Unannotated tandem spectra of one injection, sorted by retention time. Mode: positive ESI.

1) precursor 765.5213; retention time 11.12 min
m/z 765.5236 : 1000, 526.3433 : 71, 468.3025 : 70, 497.3200 : 70, 737.5052 : 67, 409.2680 : 64, 117.0950 : 64, 447.2932 : 63, 410.2602 : 60, 439.2804 : 60

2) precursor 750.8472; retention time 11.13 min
m/z 750.8486 : 1000, 504.3282 : 62, 117.0954 : 62, 475.3080 : 60, 438.2917 : 58, 505.3354 : 58, 563.3783 : 57, 446.2864 : 55, 409.2701 : 55, 533.3506 : 55

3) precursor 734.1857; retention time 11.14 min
m/z 731.1656 : 1000, 731.5015 : 748, 730.8318 : 676, 117.0949 : 394, 731.8352 : 386, 687.1409 : 374, 175.1368 : 335, 447.2950 : 326, 686.8046 : 320, 424.2745 : 290

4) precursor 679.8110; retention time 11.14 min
m/z 447.2946 : 1000, 505.3356 : 799, 563.3781 : 753, 621.4178 : 741, 117.0953 : 735, 438.2903 : 727, 389.2541 : 720, 467.3097 : 613, 175.1369 : 599, 409.2691 : 586

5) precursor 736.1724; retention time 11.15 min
m/z 736.1725 : 1000, 453.2953 : 78, 438.2918 : 75, 447.2945 : 68, 395.2538 : 68, 424.2745 : 66, 117.0948 : 65, 409.2673 : 65, 482.3187 : 64, 709.4709 : 60

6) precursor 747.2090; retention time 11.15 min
m/z 117.0949 : 1000, 505.3368 : 863, 447.2943 : 802, 175.1369 : 773, 504.3287 : 755, 475.3080 : 745, 446.2892 : 702, 745.5038 : 656, 388.2466 : 650, 438.2895 : 641

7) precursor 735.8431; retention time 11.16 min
m/z 735.8425 : 1000, 482.3190 : 57, 453.2997 : 57, 117.0958 : 56, 424.2769 : 56, 447.2975 : 47, 419.2648 : 47, 438.2914 : 46, 467.3152 : 43, 679.4649 : 43

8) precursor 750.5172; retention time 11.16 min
m/z 750.5177 : 1000, 447.2964 : 56, 117.0964 : 54, 446.2897 : 49, 409.2708 : 42, 475.3115 : 41, 467.3136 : 40, 737.5085 : 39, 417.2680 : 38, 679.4630 : 38

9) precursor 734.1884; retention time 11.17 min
m/z 731.1705 : 1000, 117.0956 : 869, 424.2787 : 816, 482.3181 : 712, 447.2956 : 667, 175.1372 : 657, 687.1413 : 656, 438.2924 : 645, 730.8348 : 635, 679.4656 : 631

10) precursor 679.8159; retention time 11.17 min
m/z 447.2970 : 1000, 505.3388 : 957, 117.0959 : 806, 563.3803 : 787, 621.4219 : 759, 389.2551 : 711, 175.1378 : 596, 438.2934 : 582, 467.3134 : 581, 409.2726 : 502

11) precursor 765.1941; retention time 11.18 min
m/z 765.1927 : 1000, 497.3243 : 59, 468.3043 : 55, 175.1388 : 44, 496.3340 : 42, 467.3130 : 42, 447.2955 : 41, 409.2736 : 41, 679.4633 : 41, 526.3475 : 41

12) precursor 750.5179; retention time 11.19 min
m/z 750.5184 : 1000, 117.0960 : 52, 446.2911 : 48, 475.3128 : 46, 737.5051 : 43, 679.4630 : 42, 504.3330 : 41, 417.2704 : 41, 562.3762 : 39, 533.3539 : 39

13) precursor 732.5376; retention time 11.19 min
m/z 453.2994 : 1000, 424.2772 : 892, 505.3384 : 828, 117.0955 : 803, 438.2932 : 789, 482.3206 : 778, 447.2962 : 777, 467.3151 : 755, 409.2716 : 743, 175.1379 : 738

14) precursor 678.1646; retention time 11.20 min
m/z 674.7051 : 1000, 674.9553 : 885, 447.2979 : 665, 675.2070 : 615, 505.3388 : 562, 438.2927 : 543, 409.2723 : 524, 389.2546 : 506, 117.0960 : 490, 563.3821 : 464

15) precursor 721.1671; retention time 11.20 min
m/z 721.1667 : 1000, 701.4837 : 138, 701.8209 : 125, 702.1555 : 70, 431.2860 : 59, 175.1375 : 58, 447.2971 : 58, 460.3057 : 56, 117.0956 : 56, 679.4623 : 54

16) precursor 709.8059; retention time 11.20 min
m/z 687.1435 : 1000, 686.8093 : 905, 687.4775 : 693, 706.4904 : 528, 706.8253 : 415, 706.1557 : 373, 687.8119 : 372, 707.1591 : 166, 707.4792 : 156, 707.7277 : 144

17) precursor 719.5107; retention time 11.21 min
m/z 716.4922 : 1000, 716.1562 : 772, 716.8260 : 688, 717.1585 : 295, 701.4822 : 284, 117.0951 : 280, 447.2954 : 228, 679.4634 : 223, 701.8179 : 220, 409.2694 : 216

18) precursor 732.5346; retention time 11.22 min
m/z 117.0957 : 1000, 482.3172 : 942, 438.2920 : 832, 424.2761 : 798, 453.2961 : 792, 175.1368 : 761, 447.2959 : 733, 467.3111 : 729, 679.4625 : 693, 511.3375 : 682

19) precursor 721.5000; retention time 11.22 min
m/z 721.4980 : 1000, 701.4842 : 100, 701.8167 : 90, 438.2909 : 79, 431.2823 : 77, 460.3050 : 71, 117.0951 : 70, 447.2939 : 70, 402.2609 : 68, 489.3258 : 63

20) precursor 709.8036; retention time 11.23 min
m/z 706.4886 : 1000, 687.1405 : 768, 706.8229 : 745, 686.8067 : 670, 706.1544 : 632, 687.4737 : 490, 707.1575 : 325, 687.8119 : 243, 707.4851 : 184, 688.1444 : 117

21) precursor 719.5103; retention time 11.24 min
m/z 716.4908 : 1000, 716.8246 : 634, 716.1556 : 625, 117.0950 : 567, 447.2941 : 514, 175.1374 : 512, 505.3356 : 492, 433.2787 : 442, 679.4634 : 423, 438.2887 : 400

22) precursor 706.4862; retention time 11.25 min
m/z 706.4866 : 1000, 687.1395 : 521, 686.8047 : 452, 687.4753 : 290, 409.2700 : 117, 703.4796 : 115, 687.8076 : 110, 703.2260 : 107, 438.2900 : 105, 496.3330 : 99

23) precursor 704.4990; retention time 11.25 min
m/z 701.8155 : 1000, 701.4807 : 887, 702.1495 : 699, 702.4844 : 319, 686.8055 : 167, 702.8198 : 146, 687.1387 : 122, 447.2955 : 72, 679.4604 : 62, 621.4196 : 60

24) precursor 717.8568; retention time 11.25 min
m/z 716.1559 : 1000, 431.2831 : 909, 117.0946 : 843, 460.3053 : 755, 447.2939 : 715, 467.3125 : 712, 505.3376 : 674, 175.1369 : 668, 489.3244 : 666, 438.2912 : 649

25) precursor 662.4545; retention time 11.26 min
m/z 660.1895 : 1000, 660.4421 : 750, 659.9390 : 711, 133.0901 : 698, 117.0956 : 549, 175.1363 : 512, 505.3370 : 470, 99.0838 : 468, 446.2923 : 465, 621.4099 : 455

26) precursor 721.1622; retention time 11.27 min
m/z 721.1625 : 1000, 467.3106 : 50, 431.2812 : 48, 460.3029 : 47, 489.3252 : 47, 447.2936 : 46, 117.0951 : 44, 679.4617 : 44, 433.2801 : 43, 389.2541 : 42

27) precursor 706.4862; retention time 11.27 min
m/z 706.4860 : 1000, 687.1379 : 190, 686.8039 : 181, 438.2908 : 101, 447.2944 : 100, 467.3108 : 89, 687.4742 : 86, 679.4609 : 82, 496.3322 : 77, 563.3795 : 71

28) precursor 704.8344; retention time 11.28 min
m/z 701.8137 : 1000, 702.1476 : 676, 701.4796 : 650, 702.4813 : 344, 686.8063 : 235, 687.1378 : 197, 447.2946 : 170, 679.4618 : 163, 505.3343 : 163, 438.2906 : 154

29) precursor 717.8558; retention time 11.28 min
m/z 447.2958 : 1000, 431.2823 : 937, 489.3223 : 921, 117.0952 : 894, 438.2899 : 894, 460.3024 : 865, 679.4627 : 838, 467.3105 : 833, 518.3442 : 815, 402.2606 : 769

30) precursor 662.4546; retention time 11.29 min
m/z 660.1884 : 1000, 175.1362 : 836, 659.9373 : 776, 467.3108 : 699, 660.4481 : 667, 117.0941 : 644, 133.0896 : 596, 453.2936 : 588, 504.3234 : 474, 496.3347 : 468

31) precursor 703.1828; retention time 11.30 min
m/z 701.4814 : 1000, 438.2908 : 442, 447.2952 : 402, 467.3123 : 396, 409.2693 : 387, 621.4208 : 338, 679.4631 : 337, 505.3360 : 324, 496.3333 : 315, 563.3782 : 305

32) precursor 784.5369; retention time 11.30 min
m/z 784.5375 : 1000, 117.0953 : 48, 526.3439 : 46, 468.3052 : 44, 439.2791 : 42, 175.1379 : 40, 157.1268 : 36, 233.1789 : 35, 584.3886 : 34, 496.3356 : 33

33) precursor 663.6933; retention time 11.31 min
m/z 663.6945 : 1000, 117.0953 : 76, 99.0854 : 65, 133.0896 : 62, 446.2908 : 60, 525.3494 : 58, 496.3325 : 57, 226.9562 : 51, 518.3453 : 50, 395.2500 : 49

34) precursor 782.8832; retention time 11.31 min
m/z 117.0951 : 1000, 779.8618 : 927, 779.5283 : 830, 175.1368 : 698, 526.3447 : 696, 468.3028 : 620, 439.2851 : 597, 737.5015 : 575, 679.4633 : 535, 409.2737 : 514

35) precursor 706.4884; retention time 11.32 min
m/z 706.4886 : 1000, 467.3121 : 85, 438.2921 : 85, 447.2953 : 84, 679.4623 : 76, 409.2694 : 69, 505.3369 : 69, 496.3343 : 68, 621.4196 : 66, 563.3788 : 62

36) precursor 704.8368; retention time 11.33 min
m/z 701.8163 : 1000, 447.2958 : 811, 679.4620 : 773, 467.3130 : 760, 438.2923 : 736, 505.3371 : 705, 409.2709 : 688, 496.3340 : 669, 701.4828 : 620, 563.3782 : 617

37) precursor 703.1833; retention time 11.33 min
m/z 467.3126 : 1000, 438.2913 : 998, 409.2711 : 971, 679.4626 : 930, 701.4827 : 921, 447.2957 : 881, 621.4200 : 809, 505.3376 : 790, 496.3341 : 785, 563.3793 : 746

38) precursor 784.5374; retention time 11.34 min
m/z 784.5398 : 1000, 468.3059 : 48, 117.0953 : 47, 447.2951 : 45, 467.3082 : 42, 438.2919 : 41, 439.2813 : 40, 497.3216 : 38, 526.3451 : 38, 157.1269 : 38

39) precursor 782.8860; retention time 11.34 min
m/z 117.0947 : 1000, 175.1370 : 910, 99.0848 : 769, 410.2614 : 761, 737.5053 : 734, 467.3100 : 669, 555.3638 : 648, 779.5308 : 629, 439.2824 : 628, 497.3270 : 623

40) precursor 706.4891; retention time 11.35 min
m/z 706.4888 : 1000, 467.3126 : 79, 438.2917 : 78, 447.2960 : 77, 679.4636 : 76, 409.2713 : 74, 621.4206 : 63, 505.3379 : 60, 389.2541 : 58, 496.3337 : 57

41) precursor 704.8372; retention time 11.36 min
m/z 447.2963 : 1000, 679.4630 : 914, 438.2906 : 833, 467.3130 : 822, 505.3374 : 821, 409.2712 : 751, 389.2541 : 740, 621.4223 : 734, 563.3785 : 669, 496.3336 : 647

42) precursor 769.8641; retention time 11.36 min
m/z 769.8637 : 1000, 117.0952 : 51, 475.3083 : 48, 504.3300 : 46, 175.1371 : 43, 446.2892 : 42, 563.3788 : 39, 389.2544 : 38, 737.5048 : 37, 505.3353 : 36

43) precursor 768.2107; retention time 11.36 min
m/z 765.1901 : 1000, 117.0950 : 767, 175.1382 : 749, 475.3119 : 714, 765.5243 : 696, 447.2974 : 687, 764.8572 : 683, 621.4243 : 550, 467.3141 : 547, 721.1682 : 546

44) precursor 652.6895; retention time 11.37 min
m/z 652.6891 : 1000, 447.2900 : 53, 489.3244 : 49, 117.0950 : 41, 525.3576 : 40, 389.2508 : 39, 482.3137 : 36, 518.3433 : 36, 621.4108 : 35, 409.2707 : 34

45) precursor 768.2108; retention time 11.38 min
m/z 175.1371 : 1000, 765.1920 : 944, 117.0959 : 897, 504.3317 : 792, 505.3387 : 792, 764.8547 : 773, 157.1256 : 748, 737.5067 : 739, 475.3135 : 727, 679.4614 : 707

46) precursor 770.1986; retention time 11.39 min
m/z 770.1976 : 1000, 475.3082 : 72, 446.2893 : 61, 496.3331 : 59, 737.5029 : 56, 117.0950 : 55, 467.3134 : 55, 505.3354 : 55, 438.2935 : 54, 447.2949 : 53

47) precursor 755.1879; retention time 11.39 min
m/z 755.1878 : 1000, 706.4869 : 89, 735.8413 : 70, 453.2978 : 67, 706.8259 : 66, 482.3180 : 66, 706.1533 : 65, 117.0950 : 54, 438.2918 : 52, 735.5043 : 51

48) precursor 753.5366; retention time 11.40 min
m/z 750.5165 : 1000, 750.1819 : 637, 750.8506 : 601, 706.4877 : 393, 706.1547 : 371, 706.8221 : 330, 751.1840 : 300, 737.5067 : 215, 117.0959 : 209, 735.8427 : 199

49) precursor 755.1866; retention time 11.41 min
m/z 755.1863 : 1000, 706.1545 : 70, 706.4891 : 62, 117.0950 : 53, 706.8208 : 51, 511.3383 : 50, 424.2761 : 49, 453.2975 : 49, 438.2922 : 49, 679.4633 : 47

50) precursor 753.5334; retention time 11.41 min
m/z 750.5144 : 1000, 750.1801 : 851, 706.4863 : 749, 750.8489 : 623, 706.1531 : 610, 706.8254 : 501, 117.0947 : 457, 175.1372 : 436, 438.2947 : 388, 679.4589 : 383

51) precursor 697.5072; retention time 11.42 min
m/z 438.2904 : 1000, 447.2957 : 1000, 175.1363 : 803, 117.0955 : 786, 467.3128 : 771, 389.2530 : 749, 505.3371 : 712, 621.4180 : 698, 409.2695 : 650, 563.3758 : 645

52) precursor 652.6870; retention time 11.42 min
m/z 652.6865 : 1000, 117.0947 : 62, 467.3135 : 58, 554.3724 : 58, 409.2679 : 46, 453.2918 : 37, 380.2477 : 37, 402.2623 : 36, 431.2830 : 36, 625.3713 : 35

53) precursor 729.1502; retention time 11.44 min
m/z 706.4884 : 1000, 706.1544 : 935, 706.8224 : 666, 707.1560 : 318, 725.8349 : 160, 707.4905 : 138, 725.4946 : 127, 726.1685 : 102, 726.4995 : 76, 707.8268 : 46

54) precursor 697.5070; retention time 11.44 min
m/z 438.2915 : 1000, 447.2949 : 938, 505.3382 : 892, 467.3124 : 809, 389.2527 : 791, 409.2699 : 753, 175.1373 : 745, 117.0950 : 711, 563.3790 : 680, 621.4183 : 667

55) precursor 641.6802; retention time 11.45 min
m/z 641.6830 : 1000, 438.2923 : 58, 554.3723 : 48, 117.0961 : 44, 496.3334 : 42, 612.4206 : 39, 639.3992 : 36, 467.8200 : 36, 525.3462 : 35, 360.2122 : 35

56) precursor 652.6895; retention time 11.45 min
m/z 652.6896 : 1000, 496.3359 : 62, 438.2895 : 57, 525.3600 : 50, 505.3299 : 50, 117.0934 : 48, 554.8802 : 47, 467.3158 : 45, 467.8076 : 42, 496.8310 : 41

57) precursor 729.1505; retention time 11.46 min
m/z 706.4878 : 1000, 706.1537 : 843, 706.8218 : 603, 707.1557 : 311, 725.8332 : 252, 726.1666 : 198, 725.4971 : 188, 707.4885 : 132, 726.5010 : 113, 726.8348 : 43

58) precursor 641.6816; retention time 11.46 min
m/z 641.6812 : 1000, 438.2890 : 68, 496.3347 : 54, 621.4197 : 48, 563.3689 : 45, 554.3751 : 42, 639.3950 : 41, 447.2841 : 41, 409.2669 : 39, 175.1365 : 38

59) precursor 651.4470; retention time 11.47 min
m/z 648.4306 : 1000, 409.2746 : 748, 649.4345 : 611, 393.2085 : 592, 438.2910 : 563, 554.3792 : 549, 409.7701 : 526, 467.3076 : 512, 625.3718 : 502, 496.3363 : 498

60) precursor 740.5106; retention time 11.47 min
m/z 740.5098 : 1000, 720.8267 : 198, 721.1622 : 192, 721.4955 : 106, 117.0950 : 73, 737.5037 : 66, 431.2819 : 64, 460.3021 : 62, 679.4606 : 58, 438.2906 : 58

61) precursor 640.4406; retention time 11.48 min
m/z 467.3076 : 1000, 447.2883 : 749, 117.0961 : 687, 525.3492 : 665, 534.3444 : 585, 438.2974 : 581, 496.3352 : 563, 409.2739 : 517, 460.3026 : 495, 621.4069 : 472

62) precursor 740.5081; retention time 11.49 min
m/z 740.5089 : 1000, 721.1642 : 99, 720.8281 : 81, 721.4963 : 74, 460.2997 : 60, 737.5007 : 56, 447.2951 : 53, 467.3117 : 53, 438.2909 : 52, 409.2682 : 51

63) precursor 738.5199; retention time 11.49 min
m/z 736.1719 : 1000, 735.4996 : 941, 735.8389 : 881, 736.5029 : 474, 117.0948 : 262, 438.2889 : 254, 447.2935 : 236, 720.8254 : 234, 736.8384 : 224, 175.1355 : 214

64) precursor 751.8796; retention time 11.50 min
m/z 453.2947 : 1000, 424.2733 : 994, 482.3143 : 896, 467.3110 : 894, 438.2904 : 846, 117.0947 : 821, 419.2620 : 780, 737.5029 : 779, 447.2939 : 776, 409.2698 : 771

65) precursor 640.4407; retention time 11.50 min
m/z 496.3322 : 1000, 438.2888 : 746, 447.2917 : 639, 349.1886 : 631, 638.1679 : 573, 505.3314 : 557, 467.3186 : 545, 467.8131 : 543, 460.3030 : 529, 525.3509 : 521

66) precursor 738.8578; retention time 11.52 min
m/z 735.8381 : 1000, 735.5023 : 785, 736.1732 : 749, 431.2828 : 525, 117.0954 : 482, 438.2908 : 473, 736.4941 : 469, 467.3103 : 468, 489.3257 : 466, 723.4875 : 466

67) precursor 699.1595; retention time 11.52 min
m/z 447.2928 : 1000, 679.4630 : 975, 505.3359 : 966, 563.3759 : 945, 467.3105 : 866, 438.2906 : 835, 409.2689 : 833, 621.4176 : 824, 117.0947 : 796, 496.3315 : 704

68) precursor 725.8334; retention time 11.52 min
m/z 725.8331 : 1000, 706.4866 : 531, 706.1519 : 525, 706.8183 : 284, 707.1572 : 134, 467.3086 : 103, 496.3296 : 92, 679.4611 : 91, 722.1649 : 89, 409.2697 : 87

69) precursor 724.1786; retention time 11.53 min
m/z 721.1624 : 1000, 721.4968 : 679, 720.8269 : 648, 721.8295 : 336, 706.1507 : 210, 706.4866 : 197, 722.1640 : 125, 706.8220 : 119, 722.4945 : 69, 505.3362 : 62

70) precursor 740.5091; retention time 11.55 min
m/z 740.5095 : 1000, 431.2820 : 47, 737.5020 : 45, 489.3224 : 43, 447.2935 : 43, 460.3026 : 43, 467.3120 : 41, 438.2889 : 39, 117.0945 : 38, 409.2680 : 37

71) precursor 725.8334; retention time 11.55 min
m/z 725.8335 : 1000, 706.4871 : 267, 706.1516 : 217, 706.8221 : 111, 438.2912 : 94, 409.2685 : 92, 467.3128 : 92, 496.3320 : 83, 447.2933 : 77, 505.3356 : 75

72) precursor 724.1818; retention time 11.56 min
m/z 721.1611 : 1000, 721.4971 : 650, 720.8282 : 647, 721.8315 : 314, 706.1514 : 247, 706.4863 : 229, 409.2697 : 151, 447.2953 : 136, 467.3106 : 135, 438.2885 : 128

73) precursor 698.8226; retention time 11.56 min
m/z 447.2942 : 1000, 505.3344 : 904, 117.0950 : 885, 438.2910 : 816, 621.4208 : 775, 563.3769 : 743, 679.4598 : 729, 409.2686 : 639, 175.1365 : 598, 389.2538 : 568

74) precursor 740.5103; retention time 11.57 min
m/z 740.5099 : 1000, 489.3235 : 51, 460.3032 : 47, 438.2904 : 46, 467.3105 : 46, 409.2693 : 46, 117.0948 : 45, 737.4994 : 44, 447.2946 : 41, 431.2830 : 41

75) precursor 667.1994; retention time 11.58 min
m/z 667.1983 : 1000, 663.9434 : 96, 663.6885 : 79, 226.9539 : 61, 475.3094 : 58, 664.1950 : 56, 389.2466 : 56, 417.2618 : 55, 504.3278 : 54, 117.0953 : 53

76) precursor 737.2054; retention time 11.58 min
m/z 431.2814 : 1000, 489.3240 : 944, 438.2910 : 938, 518.3461 : 868, 467.3104 : 845, 460.3019 : 837, 402.2625 : 836, 117.0953 : 832, 409.2693 : 828, 447.2946 : 807

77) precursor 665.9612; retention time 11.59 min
m/z 663.6927 : 1000, 663.4417 : 958, 226.9547 : 766, 663.9448 : 700, 117.0958 : 469, 664.2001 : 415, 496.3282 : 409, 453.2981 : 347, 475.3099 : 333, 504.3311 : 299

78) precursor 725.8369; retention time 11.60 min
m/z 725.8369 : 1000, 467.3122 : 86, 438.2924 : 84, 496.3337 : 81, 706.4875 : 76, 447.2966 : 75, 679.4641 : 73, 409.2715 : 66, 706.1546 : 66, 525.3530 : 61

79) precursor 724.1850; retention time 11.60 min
m/z 721.1642 : 1000, 721.4980 : 649, 467.3130 : 644, 720.8300 : 638, 447.2953 : 571, 679.4634 : 555, 409.2723 : 546, 438.2926 : 540, 496.3353 : 539, 621.4207 : 459

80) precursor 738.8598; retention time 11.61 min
m/z 460.3062 : 1000, 431.2849 : 793, 447.2965 : 786, 438.2923 : 742, 117.0948 : 740, 723.4882 : 734, 467.3139 : 733, 489.3256 : 725, 409.2705 : 721, 518.3471 : 721

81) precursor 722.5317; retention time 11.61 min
m/z 720.8306 : 1000, 467.3137 : 963, 438.2926 : 900, 409.2711 : 845, 496.3322 : 811, 679.4652 : 740, 505.3391 : 714, 447.2961 : 675, 525.3546 : 656, 621.4218 : 616

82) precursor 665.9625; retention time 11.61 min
m/z 663.4480 : 1000, 663.9453 : 864, 663.6951 : 672, 226.9562 : 664, 117.0951 : 500, 496.3344 : 498, 525.3569 : 454, 497.3261 : 393, 175.1368 : 390, 417.2672 : 383

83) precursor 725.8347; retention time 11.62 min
m/z 725.8346 : 1000, 467.3115 : 87, 438.2909 : 76, 447.2952 : 71, 409.2699 : 66, 679.4611 : 66, 496.3320 : 64, 525.3530 : 60, 505.3362 : 58, 621.4186 : 57

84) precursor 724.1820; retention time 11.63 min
m/z 438.2906 : 1000, 447.2950 : 953, 467.3112 : 953, 409.2699 : 939, 496.3318 : 921, 679.4608 : 866, 721.1621 : 820, 621.4192 : 801, 389.2527 : 798, 505.3352 : 777

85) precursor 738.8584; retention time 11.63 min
m/z 117.0953 : 1000, 447.2950 : 994, 467.3122 : 975, 460.3024 : 949, 438.2907 : 905, 431.2815 : 861, 496.3321 : 856, 175.1362 : 838, 433.2795 : 815, 409.2692 : 813

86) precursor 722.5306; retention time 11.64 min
m/z 467.3109 : 1000, 438.2901 : 979, 496.3325 : 841, 447.2946 : 820, 409.2704 : 768, 679.4614 : 756, 525.3527 : 725, 505.3358 : 680, 621.4188 : 650, 389.2536 : 642

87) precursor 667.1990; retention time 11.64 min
m/z 667.1992 : 1000, 117.0953 : 79, 525.3571 : 60, 475.3083 : 57, 447.2942 : 43, 489.3231 : 42, 133.0896 : 42, 389.2511 : 42, 518.3438 : 41, 460.3013 : 39

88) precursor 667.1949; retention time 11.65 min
m/z 667.1942 : 1000, 496.3297 : 64, 389.2451 : 63, 525.3447 : 61, 226.9537 : 61, 117.0950 : 53, 467.3080 : 49, 438.2882 : 49, 447.2958 : 49, 554.3732 : 49

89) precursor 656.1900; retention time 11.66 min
m/z 656.1890 : 1000, 652.6821 : 61, 540.3549 : 51, 583.3973 : 50, 652.9362 : 50, 525.3482 : 47, 482.3144 : 45, 467.3082 : 44, 460.3027 : 43, 409.2717 : 42

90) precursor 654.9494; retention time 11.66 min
m/z 652.6859 : 1000, 652.4357 : 885, 653.1839 : 517, 652.9350 : 512, 540.3561 : 463, 453.2960 : 410, 475.3078 : 380, 467.3136 : 372, 490.3139 : 370, 525.3476 : 364

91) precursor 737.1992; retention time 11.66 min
m/z 438.2874 : 1000, 460.3013 : 984, 489.3224 : 958, 447.2942 : 905, 467.3094 : 879, 431.2807 : 875, 496.3298 : 819, 409.2673 : 792, 402.2597 : 756, 525.3511 : 736

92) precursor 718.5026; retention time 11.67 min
m/z 447.2928 : 1000, 409.2673 : 870, 438.2877 : 835, 467.3093 : 819, 496.3285 : 818, 505.3345 : 802, 679.4561 : 772, 117.0944 : 708, 563.3768 : 701, 389.2509 : 686

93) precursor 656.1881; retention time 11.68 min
m/z 656.1879 : 1000, 518.3478 : 46, 438.2866 : 45, 525.3461 : 45, 496.3300 : 45, 652.6806 : 44, 175.1364 : 42, 511.3322 : 40, 505.3285 : 38, 447.2872 : 37

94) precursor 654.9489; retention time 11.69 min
m/z 652.6832 : 1000, 525.3508 : 833, 482.3123 : 779, 652.4380 : 750, 438.2863 : 720, 467.3101 : 700, 569.3818 : 672, 409.2667 : 670, 389.2469 : 583, 489.3231 : 580

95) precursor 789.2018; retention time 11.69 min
m/z 789.2040 : 1000, 438.2874 : 44, 417.2645 : 43, 504.3255 : 41, 446.2851 : 41, 740.5043 : 40, 475.3057 : 40, 117.0947 : 40, 533.3492 : 40, 409.2709 : 34

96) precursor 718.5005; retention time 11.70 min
m/z 447.2921 : 1000, 467.3083 : 987, 505.3334 : 878, 409.2677 : 833, 438.2881 : 807, 679.4561 : 794, 496.3292 : 757, 563.3754 : 729, 621.4155 : 708, 525.3519 : 682

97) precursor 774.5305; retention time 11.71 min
m/z 774.5316 : 1000, 725.8300 : 124, 725.4990 : 75, 726.1689 : 63, 453.2958 : 54, 117.0944 : 52, 438.2914 : 50, 540.3570 : 48, 409.2690 : 45, 737.4993 : 43

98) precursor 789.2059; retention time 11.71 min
m/z 789.2057 : 1000, 504.3297 : 59, 446.2869 : 53, 533.3492 : 52, 467.3084 : 45, 417.2658 : 44, 496.3328 : 40, 447.2908 : 39, 740.5070 : 39, 475.3102 : 38

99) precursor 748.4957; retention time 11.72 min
m/z 725.8322 : 1000, 725.4982 : 923, 726.1674 : 685, 726.5001 : 387, 726.8367 : 167, 745.1773 : 144, 744.8394 : 103, 745.5104 : 87, 727.1658 : 61, 745.8458 : 42

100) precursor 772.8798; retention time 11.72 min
m/z 725.8309 : 1000, 725.4958 : 824, 769.5195 : 803, 769.8582 : 767, 726.1662 : 719, 770.1938 : 564, 117.0943 : 553, 175.1361 : 531, 767.5139 : 462, 424.2726 : 461

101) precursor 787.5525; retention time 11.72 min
m/z 446.2839 : 1000, 117.0940 : 992, 505.3347 : 957, 388.2459 : 860, 447.2907 : 858, 504.3287 : 828, 525.3509 : 816, 740.5021 : 808, 496.3312 : 792, 475.3035 : 786

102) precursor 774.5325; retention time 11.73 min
m/z 774.5341 : 1000, 725.8360 : 84, 725.5001 : 57, 438.2919 : 55, 726.1676 : 55, 424.2780 : 53, 482.3156 : 46, 511.3382 : 43, 453.2953 : 41, 467.3121 : 41

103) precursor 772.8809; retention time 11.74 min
m/z 725.8370 : 1000, 725.5012 : 803, 726.1726 : 623, 769.5262 : 531, 482.3213 : 468, 769.8622 : 461, 175.1377 : 458, 447.2976 : 418, 770.2000 : 403, 511.3406 : 393

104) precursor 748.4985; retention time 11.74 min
m/z 725.8340 : 1000, 725.5006 : 837, 726.1701 : 638, 726.5031 : 314, 745.1817 : 226, 744.8457 : 195, 726.8364 : 144, 745.5127 : 119, 745.8464 : 51, 727.1717 : 41

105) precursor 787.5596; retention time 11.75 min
m/z 117.0964 : 1000, 446.2864 : 833, 467.3135 : 786, 447.2914 : 754, 409.2720 : 752, 562.3748 : 719, 591.3992 : 690, 157.1246 : 669, 737.5009 : 655, 467.8124 : 648

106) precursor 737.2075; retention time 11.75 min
m/z 409.2690 : 1000, 431.2841 : 975, 489.3246 : 969, 460.3035 : 959, 467.3112 : 950, 438.2918 : 948, 447.2956 : 948, 117.0945 : 917, 402.2624 : 839, 525.3539 : 823

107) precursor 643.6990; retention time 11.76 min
m/z 640.9167 : 1000, 641.4233 : 952, 640.4156 : 865, 641.6860 : 757, 496.3343 : 646, 525.3565 : 624, 438.2920 : 548, 554.3764 : 501, 489.3246 : 430, 460.2962 : 425

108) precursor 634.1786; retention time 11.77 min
m/z 634.1819 : 1000, 226.9559 : 319, 631.4079 : 150, 158.9673 : 96, 630.6793 : 81, 631.1804 : 60, 632.4061 : 59, 630.9254 : 53, 461.2942 : 41, 90.9800 : 38

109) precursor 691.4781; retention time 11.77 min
m/z 689.2124 : 1000, 689.4632 : 933, 688.9600 : 714, 689.7189 : 410, 117.0962 : 271, 175.1352 : 189, 424.2773 : 174, 689.9644 : 170, 497.3321 : 162, 391.2350 : 157

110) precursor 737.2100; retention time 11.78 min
m/z 467.3100 : 1000, 447.2960 : 988, 496.3351 : 948, 380.2503 : 915, 409.2701 : 914, 525.3563 : 910, 460.3053 : 884, 518.3470 : 859, 505.3362 : 845, 489.3275 : 840

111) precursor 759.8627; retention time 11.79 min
m/z 759.8621 : 1000, 740.5162 : 139, 740.1791 : 109, 740.8458 : 85, 460.3033 : 67, 438.2927 : 59, 117.0957 : 57, 489.3265 : 57, 467.3138 : 53, 409.2738 : 52

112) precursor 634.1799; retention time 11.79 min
m/z 634.1816 : 1000, 226.9552 : 155, 158.9685 : 111, 631.4039 : 91, 90.9806 : 43, 630.6791 : 42, 489.3346 : 35, 490.3136 : 32, 632.4165 : 31, 526.3508 : 27

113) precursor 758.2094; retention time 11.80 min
m/z 755.1906 : 1000, 754.8561 : 769, 755.5245 : 712, 755.8562 : 385, 740.5110 : 349, 117.0955 : 290, 431.2876 : 253, 175.1393 : 248, 740.1796 : 233, 467.3157 : 223

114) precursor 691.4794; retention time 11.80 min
m/z 689.2125 : 1000, 689.4647 : 962, 688.9628 : 795, 689.7112 : 549, 117.0956 : 330, 689.9716 : 323, 468.3038 : 245, 678.4554 : 242, 410.2607 : 236, 496.3335 : 229

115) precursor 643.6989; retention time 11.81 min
m/z 640.9182 : 1000, 640.4163 : 604, 641.4213 : 604, 409.2672 : 431, 438.2892 : 401, 554.3745 : 400, 496.8351 : 389, 525.3539 : 364, 373.2487 : 329, 570.3767 : 310

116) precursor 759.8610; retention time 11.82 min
m/z 759.8619 : 1000, 740.5145 : 68, 740.1795 : 61, 438.2916 : 60, 460.3077 : 56, 489.3284 : 53, 409.2711 : 49, 547.3665 : 48, 402.2646 : 47, 518.3472 : 45

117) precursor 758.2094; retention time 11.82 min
m/z 755.1877 : 1000, 754.8530 : 598, 755.5221 : 506, 117.0948 : 463, 438.2921 : 431, 740.5133 : 419, 737.5059 : 374, 496.3357 : 365, 679.4659 : 354, 467.3152 : 351

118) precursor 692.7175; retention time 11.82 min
m/z 692.7199 : 1000, 689.4612 : 149, 689.2144 : 97, 409.2754 : 85, 689.7162 : 81, 584.3817 : 74, 525.3489 : 72, 431.2831 : 70, 438.2945 : 68, 99.0857 : 61

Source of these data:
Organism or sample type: Mus musculus
MS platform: impact
Time: day 35 post-infection
Latitude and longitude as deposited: 32.84 N, 117.26 W
Infection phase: post
Treatment: Trypanosoma cruzi infection (CL+Luc)
Extract: 50% methanol
Method: LC-MS C18 positive ESI, maXis Impact
Health: Chagas disease (infected)
Material: feces
Tags: Chagas, fecal, Trypanosoma cruzi
